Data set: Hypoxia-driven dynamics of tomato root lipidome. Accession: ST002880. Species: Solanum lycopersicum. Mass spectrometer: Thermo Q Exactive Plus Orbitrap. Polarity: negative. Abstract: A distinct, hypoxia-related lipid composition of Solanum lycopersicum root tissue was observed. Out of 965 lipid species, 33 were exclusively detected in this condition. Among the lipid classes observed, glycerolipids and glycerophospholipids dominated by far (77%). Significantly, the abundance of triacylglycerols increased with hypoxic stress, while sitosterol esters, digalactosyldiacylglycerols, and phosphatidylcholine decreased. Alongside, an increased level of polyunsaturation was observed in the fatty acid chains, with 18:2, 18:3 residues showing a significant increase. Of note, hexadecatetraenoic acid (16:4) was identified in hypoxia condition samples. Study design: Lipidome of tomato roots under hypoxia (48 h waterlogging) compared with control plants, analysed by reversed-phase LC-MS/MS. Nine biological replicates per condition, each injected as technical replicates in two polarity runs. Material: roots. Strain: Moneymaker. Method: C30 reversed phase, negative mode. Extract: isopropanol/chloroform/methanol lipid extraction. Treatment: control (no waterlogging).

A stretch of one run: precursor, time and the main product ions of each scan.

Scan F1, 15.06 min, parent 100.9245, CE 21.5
Mz = [100.9246, 86.1214]
abundance = [100, 2]

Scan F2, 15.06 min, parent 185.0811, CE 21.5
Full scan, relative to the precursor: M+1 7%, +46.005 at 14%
Mz = [68.8826, 141.0909, 156.8936, 185.0812, 140.8985, 125.0958, 68.8784, 123.0801, 141.0548, 97.0644, 139.8877]
abundance = [100, 57, 47, 42, 27, 17, 14, 8, 6, 4, 4]

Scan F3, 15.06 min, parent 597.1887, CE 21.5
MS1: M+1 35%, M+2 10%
Mz = [158.9744, 115.9194, 100.9321, 112.9838, 483.0190, 431.6554]
abundance = [100, 44, 16, 13, 5, 4]

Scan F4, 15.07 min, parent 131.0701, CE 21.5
Mz = [113.9249, 87.0437, 131.0699, 99.9244, 85.0643, 50.9743]
abundance = [100, 64, 45, 37, 35, 7]

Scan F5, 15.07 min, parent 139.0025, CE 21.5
Mz = [111.0074, 139.0028, 96.9586]
abundance = [100, 96, 55]

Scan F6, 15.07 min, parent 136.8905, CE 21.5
Mz = [68.9380, 136.8904, 93.0331, 108.0199, 108.1383, 93.0441]
abundance = [100, 98, 29, 5, 5, 4]

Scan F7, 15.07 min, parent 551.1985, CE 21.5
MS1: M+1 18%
Mz = [112.9843, 71.0845, 71.0884, 68.9941, 338.1074, 274.7572, 261.7973, 351.8808, 120.0923]
abundance = [100, 12, 8, 7, 4, 4, 3, 3, 3]

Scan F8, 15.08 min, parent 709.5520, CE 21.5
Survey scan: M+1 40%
Mz = [288.2925, 709.5516, 241.2170, 438.2625]
abundance = [100, 44, 33, 7]

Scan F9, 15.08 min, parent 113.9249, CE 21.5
Mz = [113.9248, 68.9942, 69.9976, 97.9298]
abundance = [100, 90, 82, 15]

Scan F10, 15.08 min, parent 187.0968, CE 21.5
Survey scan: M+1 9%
Mz = [187.0968, 125.0959, 159.8930, 158.8920, 142.8971, 143.8980, 126.0988, 99.9244, 169.0853, 143.0700, 115.9192, 143.1063, 59.0123, 125.0594, 147.0402, 141.1279]
abundance = [100, 48, 10, 8, 6, 6, 3, 2, 2, 2, 2, 1, 1, 1, 1, 1]

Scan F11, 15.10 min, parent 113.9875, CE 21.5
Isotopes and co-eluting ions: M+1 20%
Mz = [68.9942, 69.9976, 113.9876, 97.9298, 59.0488, 70.0282]
abundance = [100, 84, 16, 14, 4, 2]

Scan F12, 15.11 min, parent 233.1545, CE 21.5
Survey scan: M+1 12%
Mz = [233.1540, 188.9416, 159.0650]
abundance = [100, 3, 2]
